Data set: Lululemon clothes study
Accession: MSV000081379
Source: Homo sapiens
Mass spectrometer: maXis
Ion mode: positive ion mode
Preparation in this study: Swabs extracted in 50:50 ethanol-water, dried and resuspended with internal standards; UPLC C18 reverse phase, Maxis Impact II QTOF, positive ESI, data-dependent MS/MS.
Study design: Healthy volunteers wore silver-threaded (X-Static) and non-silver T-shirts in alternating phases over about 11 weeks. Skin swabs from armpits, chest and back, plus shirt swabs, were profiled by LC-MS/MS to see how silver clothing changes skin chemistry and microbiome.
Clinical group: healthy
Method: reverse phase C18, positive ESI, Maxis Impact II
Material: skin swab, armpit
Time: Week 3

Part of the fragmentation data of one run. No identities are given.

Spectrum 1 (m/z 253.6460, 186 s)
strong (>30%): 76.0414 116.0186 144.0093 162.0213
medium (5-30%): 162.1130 167.1254 199.0958 202.1316 241.1515 245.1355

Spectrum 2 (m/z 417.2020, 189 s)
strong (>30%): 139.1163 167.0698 217.0864 265.1056 303.1027 315.0778 330.1102 343.1169 383.1487 417.2079

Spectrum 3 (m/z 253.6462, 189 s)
strong (>30%): 76.0394 116.0154 144.0108 162.0202
medium (5-30%): 85.0280 164.0202 167.1436 186.1306 202.1335 245.1350

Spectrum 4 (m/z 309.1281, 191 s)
strong (>30%): 309.1305
medium (5-30%): 85.0307 113.0597 125.1193 263.0560 289.0865 291.1047 291.1324 294.1298 307.1505

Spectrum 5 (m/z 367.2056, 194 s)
strong (>30%): 365.1928 367.2100
medium (5-30%): 159.0795 183.1475 211.0676 213.0831 241.1368 309.1718 313.1379 331.1932

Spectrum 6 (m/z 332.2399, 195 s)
strong (>30%): 332.2416
medium (5-30%): 76.0222 149.0627 153.0539 169.1010 206.0573 267.0540 268.0638 310.0509 316.2037

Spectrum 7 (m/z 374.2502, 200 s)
strong (>30%): 374.2528
medium (5-30%): 85.0269 135.1158 171.1370 199.1683 297.1712
weak (<5%): 93.0702 99.0797 144.1061 153.1284

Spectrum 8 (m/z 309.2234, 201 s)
strong (>30%): 88.0278 116.0155 128.1152 137.0990 149.0928 183.0614 219.1602 232.2695 257.1879 275.1779

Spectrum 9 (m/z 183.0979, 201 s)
strong (>30%): 119.0358 140.0480 156.1335 183.0979
medium (5-30%): 123.0805 137.1433 157.1483 165.0901 167.0740 176.0779

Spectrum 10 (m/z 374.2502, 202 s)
strong (>30%): 374.2538
medium (5-30%): 85.0362 139.1211 149.0715 149.1323 154.1793 171.1368 195.1412 325.1006 372.2368

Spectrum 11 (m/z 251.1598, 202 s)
strong (>30%): 251.1600
medium (5-30%): 127.1097 135.1103 161.1302 173.0967 188.0638 189.1003 209.0495 217.0569 233.1664

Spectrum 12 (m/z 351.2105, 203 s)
strong (>30%): 351.2139
medium (5-30%): 99.0457 119.0880 165.0876 175.1016 179.1487 201.1215 215.1428 293.1788 349.1606

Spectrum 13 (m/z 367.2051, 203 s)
strong (>30%): 251.1259 367.2086
medium (5-30%): 265.1418 291.1584 309.1690 310.1750 349.1978 349.2559 365.1567 365.1935

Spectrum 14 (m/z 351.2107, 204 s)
strong (>30%): 351.2148
medium (5-30%): 103.0775 105.0704 109.0305 141.0941 147.1036 153.0660 240.1136 333.2097 349.1656

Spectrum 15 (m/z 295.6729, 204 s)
strong (>30%): 99.0802 162.0211 207.1582 295.6765
medium (5-30%): 116.0186 156.1066 211.1191 285.1251 286.1978 287.6831

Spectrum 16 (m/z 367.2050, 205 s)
strong (>30%): 251.1226 365.1938 367.2090
medium (5-30%): 96.0912 138.0217 183.1191 184.0798 252.1261 265.1458 333.2046

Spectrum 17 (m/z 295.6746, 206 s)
strong (>30%): 85.0282 162.0195 179.0483 211.0731 279.1401
medium (5-30%): 76.0221 116.0180 161.0954 181.0470 261.1389

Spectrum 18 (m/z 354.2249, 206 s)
strong (>30%): 193.1219 211.1308 354.2264
medium (5-30%): 184.0732 194.1221 212.1323 238.1457 293.1878 337.1638 352.2155

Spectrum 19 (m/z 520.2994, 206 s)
strong (>30%): 281.1707 283.1888 520.3018
medium (5-30%): 168.1542 242.1174 284.1916 330.1107 403.1610 515.6267 518.3209

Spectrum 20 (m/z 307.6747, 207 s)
strong (>30%): 97.0643 116.0155 127.0580 162.0226 179.0440 199.1142 254.1215 266.1301 273.1180 291.1794

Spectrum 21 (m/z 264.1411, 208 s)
strong (>30%): 113.0588
medium (5-30%): 109.0969 114.0632 114.0823 121.0671 144.0878 165.0899 187.1157 195.1783 256.0966

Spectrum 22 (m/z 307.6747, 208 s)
strong (>30%): 95.0883 97.1053 162.0277 175.1477 179.0486 195.1004 251.1263 252.1417 293.2148 304.0793

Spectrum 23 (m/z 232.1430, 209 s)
strong (>30%): 91.0674 104.9971 210.1537 217.1022 227.1258
medium (5-30%): 124.1167 129.0954 207.0387 209.1532 213.1114

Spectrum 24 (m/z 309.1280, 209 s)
strong (>30%): 309.1294
medium (5-30%): 85.0273 98.1222 119.0858 156.0798 162.0215 171.1268 239.1826 257.1688 291.1541

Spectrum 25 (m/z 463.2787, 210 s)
strong (>30%): 145.0636 181.0908 201.0547 201.0762 237.1073 239.1352 444.2189 461.2264 463.2842
medium (5-30%): 159.0916

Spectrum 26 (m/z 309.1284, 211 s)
strong (>30%): 309.1300
medium (5-30%): 116.0171 144.0090 144.0998 162.0215 190.0653 200.1188 287.2000 291.1963 307.1834

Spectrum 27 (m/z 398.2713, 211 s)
strong (>30%): 129.0922 183.0775 220.0927 238.1241 272.1610 280.0397 297.1943 381.1882 398.2748
medium (5-30%): 147.0974

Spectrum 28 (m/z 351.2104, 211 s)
strong (>30%): 351.2094
medium (5-30%): 110.0600 236.1568 251.1276 287.1798 297.1840 307.1501 333.1899 335.1811 339.1229

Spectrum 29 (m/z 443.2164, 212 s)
strong (>30%): 329.1136 443.2169
medium (5-30%): 123.0375 162.9881 209.0778 226.1059 330.1178 350.0908 366.1147 404.6532

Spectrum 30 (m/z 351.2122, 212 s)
strong (>30%): 333.1545 349.1800 351.2099
medium (5-30%): 162.0247 167.0814 274.0399 279.1170 305.1461 335.3155 337.1559

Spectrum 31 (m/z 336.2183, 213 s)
strong (>30%): 83.0861 107.0864 109.0656 162.0222 162.0995 213.1825 214.1850 318.1743 318.2094 334.2000

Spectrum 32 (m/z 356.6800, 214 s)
strong (>30%): 104.1067 184.0724 356.6805
medium (5-30%): 162.0191 163.0316 166.0613 210.1363 238.1254 248.1177 300.1324

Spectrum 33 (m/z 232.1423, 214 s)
strong (>30%): 85.0273 86.9874 168.1078 171.0694 174.0674 181.1212 217.1108 217.1365 227.1235 230.1347

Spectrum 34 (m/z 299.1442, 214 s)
strong (>30%): 299.1463
medium (5-30%): 83.0499 95.0826 130.0507 181.0810 191.0000 217.0808 258.1725 265.0947 282.0798

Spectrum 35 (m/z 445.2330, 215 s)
strong (>30%): 331.1320 445.2355
medium (5-30%): 141.0366 202.0872 228.1045 228.1227 270.0797 329.1143 332.1350 443.2200

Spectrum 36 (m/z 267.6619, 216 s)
strong (>30%): 76.0400 116.0162 162.0225
medium (5-30%): 144.0090 144.0983 162.0554 163.0246 171.1206 177.1640 258.1706

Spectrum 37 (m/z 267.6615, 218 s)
strong (>30%): 76.0393 144.0129 162.0219 216.1496
medium (5-30%): 116.0164 195.1715 249.1131 251.1598 257.1595 260.1027

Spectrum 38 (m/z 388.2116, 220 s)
strong (>30%): 104.1060 122.0298 161.1352 184.0725 249.1851 265.1772 272.0913 370.2050 386.2014 388.2130

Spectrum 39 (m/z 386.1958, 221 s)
strong (>30%): 117.0904 274.1098 367.2667 368.2717 386.1966
medium (5-30%): 175.1312 229.1591 265.1808 266.1827 339.1221

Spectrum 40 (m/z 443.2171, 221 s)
strong (>30%): 139.0388 247.1636 266.1821 275.0996 331.1339 443.2229
medium (5-30%): 145.1057 159.1167 191.1046 225.0155

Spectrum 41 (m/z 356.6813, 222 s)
strong (>30%): 104.1065 162.0209 179.0499 184.0730
medium (5-30%): 99.0826 144.0103 167.1423 180.0552 195.1343 351.2554

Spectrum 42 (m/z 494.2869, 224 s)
strong (>30%): 396.3244 414.3357
medium (5-30%): 313.1410 397.3244 415.3428 416.3440 455.2542 473.2634 474.2704 491.2651

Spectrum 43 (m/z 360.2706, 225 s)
strong (>30%): 360.2754
medium (5-30%): 85.0298 104.1133 105.0727 162.0236 163.1497 179.0477 181.1574 283.1894 298.2087

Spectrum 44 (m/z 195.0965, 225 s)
strong (>30%): 195.0963
medium (5-30%): 116.9658 123.0763 135.1198 137.0573 138.0616 149.0984 177.1237

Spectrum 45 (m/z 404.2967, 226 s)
strong (>30%): 404.3002
medium (5-30%): 97.1032 107.0868 163.0803 165.0981 225.1146 227.1355 253.1071 263.1275 402.2873

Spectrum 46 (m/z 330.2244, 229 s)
strong (>30%): 184.0735 330.2263
medium (5-30%): 130.0475 149.0595 161.1276 166.0639 179.0634 185.0760 279.2274 295.1885

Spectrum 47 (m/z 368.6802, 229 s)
strong (>30%): 104.1073 184.0713
medium (5-30%): 124.9990 162.0180 198.1136 201.0310 258.1089 259.1078 307.1982 360.1431

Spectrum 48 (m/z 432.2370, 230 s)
strong (>30%): 293.2100 311.2190 430.3364 432.2421
medium (5-30%): 99.0753 114.0973 229.1026 275.1972 311.2461 415.2339

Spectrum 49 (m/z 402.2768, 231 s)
strong (>30%): 99.0773 402.2818
medium (5-30%): 101.0614 123.0839 127.0714 161.0795 201.1100 248.1160 249.1491 259.1630

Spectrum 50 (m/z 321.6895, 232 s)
strong (>30%): 99.0792 161.0971 162.0205 233.1715 284.1863
medium (5-30%): 118.0145 145.1031 162.1046 231.0023 321.6912

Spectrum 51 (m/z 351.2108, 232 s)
strong (>30%): 351.2141
medium (5-30%): 135.0753 159.1165 164.0782 166.0893 170.0601 173.1619 237.1477 246.1747 349.2035

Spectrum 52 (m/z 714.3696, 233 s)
strong (>30%): 104.1062 184.0706 388.2165 714.3744
medium (5-30%): 267.1947 323.1979 354.2766 413.2091 417.2271 696.3684

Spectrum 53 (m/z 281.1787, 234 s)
strong (>30%): 85.0287 99.0804 113.0603 129.0726 133.0968 169.1134 185.0713 195.0976 215.0227 221.1733

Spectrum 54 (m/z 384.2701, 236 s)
strong (>30%): 384.2726
medium (5-30%): 105.0746 107.0863 157.0486 167.1024 225.1431 253.1947 351.1680 369.1785 382.2589

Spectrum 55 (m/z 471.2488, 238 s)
strong (>30%): 357.1475 471.2530
medium (5-30%): 189.0314 193.0756 203.0471 254.1374 293.2073 309.1460 358.1476 359.1497

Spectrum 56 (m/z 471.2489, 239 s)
strong (>30%): 357.1473 471.2524
medium (5-30%): 162.0212 189.0316 254.1191 257.1865 275.1988 293.2090 358.1527 453.2477

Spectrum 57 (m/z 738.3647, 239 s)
strong (>30%): 184.0730 253.1954 271.2033
medium (5-30%): 162.0153 212.1968 254.2025 258.1031 369.1732 369.6927 720.3425

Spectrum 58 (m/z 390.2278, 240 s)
strong (>30%): 251.2043 269.2090 390.2302
medium (5-30%): 122.0238 128.0542 135.0754 145.0983 184.0757 252.1987 254.2006

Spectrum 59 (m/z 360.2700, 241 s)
strong (>30%): 360.2714
medium (5-30%): 85.0287 95.0844 132.1153 145.0479 155.1399 163.1481 199.1659 215.1659 342.1734

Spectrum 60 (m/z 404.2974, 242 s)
strong (>30%): 183.1016 207.1732 402.2845 404.2974
medium (5-30%): 131.0622 156.0740 159.0788 178.1636 189.1164 255.1254

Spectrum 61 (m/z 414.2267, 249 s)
strong (>30%): 142.9394 173.0968 179.1081 195.1370 275.2012 293.2093 295.2051 302.1422 412.2126 414.2322

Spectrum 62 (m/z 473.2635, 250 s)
strong (>30%): 473.2686
medium (5-30%): 162.0236 179.0487 179.1411 197.1621 259.2086 277.2150 295.2265 296.2235 456.2484

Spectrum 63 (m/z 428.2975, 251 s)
strong (>30%): 428.3004
medium (5-30%): 99.0418 125.0950 127.0740 147.0773 177.1244 225.1833 226.1921 271.2032 359.2694

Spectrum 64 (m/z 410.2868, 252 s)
strong (>30%): 410.2900
medium (5-30%): 107.0836 119.0882 121.0959 226.0897 255.2107 267.1257 353.1761 393.2655 408.2462

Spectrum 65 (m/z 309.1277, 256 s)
strong (>30%): 309.1303
medium (5-30%): 127.0713 140.1067 149.0517 167.0659 204.0974 247.1671 249.1079 291.1958 307.0764

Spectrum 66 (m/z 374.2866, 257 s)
strong (>30%): 374.2887
medium (5-30%): 85.0287 86.0287 123.1134 135.0776 216.1717 247.2130 255.2111 297.2065 372.2712

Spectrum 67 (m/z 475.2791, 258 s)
strong (>30%): 163.1097 279.2305 475.2791
medium (5-30%): 120.0874 139.0245 181.0459 245.1334 297.2416 467.0394 473.2634

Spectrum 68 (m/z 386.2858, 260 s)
strong (>30%): 225.1815 384.2742
medium (5-30%): 85.0655 93.0712 95.0890 189.1601 198.1920 199.0958 243.1922 244.1955

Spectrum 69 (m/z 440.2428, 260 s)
strong (>30%): 301.2141 319.2263 440.2464
medium (5-30%): 94.0736 132.0109 169.0999 189.1666 201.1580 228.9308 321.1090

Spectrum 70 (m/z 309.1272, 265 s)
strong (>30%): 79.0964 93.0699 99.0476 109.0283 157.1246 165.1540 173.1411 253.0686 271.0419 291.2179

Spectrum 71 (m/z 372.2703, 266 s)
strong (>30%): 372.2731
medium (5-30%): 95.0854 113.0531 135.1148 151.1505 169.1566 196.2120 227.0695 255.2069 273.2299

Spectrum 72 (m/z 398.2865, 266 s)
strong (>30%): 91.0522 134.1028 157.0459 173.1018 187.1281 197.0889 220.1341 261.1103 301.6708 398.2827

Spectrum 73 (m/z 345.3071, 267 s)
strong (>30%): 240.2323 345.3083
medium (5-30%): 173.1225 193.1256 211.1319 236.1170 241.2299 242.1107 293.2043 311.2248

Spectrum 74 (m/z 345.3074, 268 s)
strong (>30%): 240.2307 345.3089
medium (5-30%): 86.0915 95.0863 113.0572 149.1319 165.0949 241.2332 255.1189 287.3482

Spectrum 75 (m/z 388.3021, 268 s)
strong (>30%): 386.2901 388.3058
medium (5-30%): 95.0844 161.0869 189.1081 210.1908 217.1802 283.2409 311.2141 313.2315

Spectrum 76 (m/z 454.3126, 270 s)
strong (>30%): 454.3176
medium (5-30%): 107.0784 125.0970 144.1019 169.1396 188.1293 207.1104 209.1531 210.1075 250.1530

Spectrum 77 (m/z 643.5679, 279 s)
strong (>30%): 240.2314 343.2965
medium (5-30%): 241.2345 242.2370 302.2909 344.2994 643.5732
weak (<5%): 180.0969 228.1310 301.2842

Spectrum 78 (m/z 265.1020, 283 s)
strong (>30%): 265.1055
medium (5-30%): 135.1106 154.1252 163.1181 189.0925 195.1457 201.1445 213.0395 249.0996 249.1279

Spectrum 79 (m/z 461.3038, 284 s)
strong (>30%): 461.3081
medium (5-30%): 107.0826 123.1557 149.1007 153.0932 234.0913 245.1389 253.1420 266.0783 377.2872

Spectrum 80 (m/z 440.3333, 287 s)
strong (>30%): 440.3363
medium (5-30%): 85.0326 95.0900 97.1012 109.1054 173.0994 190.1122 201.0453 318.2795 363.2548

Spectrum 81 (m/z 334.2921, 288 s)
strong (>30%): 316.2795 334.2933
medium (5-30%): 150.0603 189.1305 217.1573 223.0930 223.1211 241.1115 317.2313 319.2065

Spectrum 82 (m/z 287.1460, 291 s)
strong (>30%): 113.0602 285.2911
medium (5-30%): 114.0635 131.0397 198.0942 205.1064 240.2297 253.1988 254.2510 255.2621

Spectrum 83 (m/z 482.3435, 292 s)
strong (>30%): 482.3463
medium (5-30%): 85.0231 95.0884 109.0616 147.1189 241.1607 269.2155 361.1887 363.1367 417.2451

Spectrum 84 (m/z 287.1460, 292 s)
strong (>30%): 113.0601
medium (5-30%): 83.0862 131.9689 139.1092 221.0747 227.8984 235.1875 240.2284 254.2435 285.2909

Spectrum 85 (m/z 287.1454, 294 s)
strong (>30%): 113.0604
medium (5-30%): 109.1012 114.0638 141.0965 153.1277 161.1302 197.1535 235.2078 240.2307 285.2922

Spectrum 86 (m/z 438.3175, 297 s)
strong (>30%): 438.3206
medium (5-30%): 99.0823 107.0867 135.1214 179.1422 180.1515 277.2154 278.2190 436.2829
weak (<5%): 161.1448

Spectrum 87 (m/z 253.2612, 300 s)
strong (>30%): 253.2625
medium (5-30%): 85.0637 85.1022 107.0886 121.0803 208.0858 212.0690 235.1799 236.9485 245.1479

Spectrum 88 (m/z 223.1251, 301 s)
strong (>30%): 174.0933 202.1053 223.1270
medium (5-30%): 137.1290 141.0890 145.0694 147.1202 148.1122 189.1107 209.0717

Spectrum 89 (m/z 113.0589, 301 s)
strong (>30%): 113.0592
medium (5-30%): 113.0359 113.1736

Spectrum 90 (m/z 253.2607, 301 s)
strong (>30%): 253.2611
medium (5-30%): 93.0697 99.0831 148.1146 151.1132 166.0969 204.0916 235.1307 235.1643 236.1732

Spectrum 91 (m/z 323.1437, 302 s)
strong (>30%): 323.1455
medium (5-30%): 125.0166 183.1366 207.0613 223.1164 240.0978 275.0464 294.1362 306.2152 307.1743

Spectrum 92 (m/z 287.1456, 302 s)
strong (>30%): 113.0595
medium (5-30%): 147.1131 173.0650 185.1228 204.1459 225.0840 247.1349 265.1560 273.1078 285.2919

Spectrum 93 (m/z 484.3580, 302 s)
strong (>30%): 484.3636
medium (5-30%): 82.0745 95.0844 99.0799 144.1037 145.0491 151.1329 163.1102 263.2333 281.2453

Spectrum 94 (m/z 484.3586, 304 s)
strong (>30%): 484.3632
medium (5-30%): 141.0940 175.1516 245.1355 250.1119 306.2504 375.1507 463.4189 467.3115 482.3363

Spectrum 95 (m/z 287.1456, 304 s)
strong (>30%): 113.0597
medium (5-30%): 114.0629 141.1295 169.1136 172.1337 189.0974 215.1660 269.3037 270.1607 285.2897

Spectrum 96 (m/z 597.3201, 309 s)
strong (>30%): 107.0843 115.0782 117.0863 183.1014 407.2409 409.2112 454.1701 572.5901 595.3294 595.3945

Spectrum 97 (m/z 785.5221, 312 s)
strong (>30%): 268.2628 371.3265
medium (5-30%): 269.2651 370.2925 372.3279
weak (<5%): 270.2693 371.2533 373.3321

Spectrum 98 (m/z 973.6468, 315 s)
strong (>30%): 268.2656 371.2845 371.3277 393.3075
medium (5-30%): 269.2672 329.3148 370.2934 569.2220 645.8214 791.4356

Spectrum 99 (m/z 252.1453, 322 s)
strong (>30%): 252.1483
medium (5-30%): 151.1139 165.0615 168.1022 173.0436 174.0896 203.1098 231.0867 231.1287 245.0508

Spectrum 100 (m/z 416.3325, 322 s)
strong (>30%): 414.3209 416.3348
medium (5-30%): 110.0953 119.0833 140.1160 260.1292 267.0496 283.0264 355.2515 399.0777
